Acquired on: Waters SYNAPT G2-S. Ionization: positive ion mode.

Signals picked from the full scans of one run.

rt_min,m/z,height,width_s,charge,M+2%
13.15,1097.545,1.5e4,7,-,-
13.15,985.483,1.5e4,8,-,-
13.15,1097.722,1.3e4,8,-,-
13.15,1101.126,1.2e4,6,-,-
13.15,982.116,9.6e3,6,-,-
13.15,985.641,9.3e3,6,-,-
13.15,982.435,8.6e3,7,-,-
13.15,985.429,8.4e3,10,-,-
13.15,1097.778,7.5e3,8,-,-
13.15,982.382,6.7e3,7,-,-
13.15,1166.263,6.6e3,7,-,-
13.17,1170.076,4.8e4,7,-,-
13.17,1097.601,3.6e4,8,-,-
13.17,1101.545,3.4e4,7,-,-
13.17,1169.139,3.2e4,6,-,-
13.17,1166.146,3.2e4,6,-,-
13.17,1097.666,3.1e4,6,-,-
13.17,1039.623,3.0e4,7,-,-
13.17,1100.658,2.7e4,4,1,-
13.17,1040.504,2.7e4,8,-,-
13.17,1169.209,2.5e4,7,-,-
13.17,1100.499,2.5e4,8,-,-
13.17,1169.327,2.1e4,6,1,-
13.17,1166.069,2.1e4,5,2,-
13.17,1170.502,1.6e4,5,-,-
13.17,1170.635,1.3e4,6,-,-
13.17,1101.594,1.2e4,8,-,-
13.17,1101.764,1.1e4,5,-,-
13.17,1181.895,1.0e4,6,-,-
13.17,1169.887,9.0e3,7,-,-
13.17,982.224,7.3e3,9,-,-
13.17,982.272,7.0e3,7,-,-
13.20,1170.272,3.8e4,5,-,-
13.20,1050.462,2.6e4,6,-,-
13.20,1166.321,2.1e4,6,-,-
13.20,1039.219,1.7e4,9,-,-
13.20,1100.352,1.6e4,8,1,-
13.20,1050.517,1.4e4,6,-,-
13.20,936.359,1.3e4,7,-,-
13.20,936.513,1.3e4,7,-,-
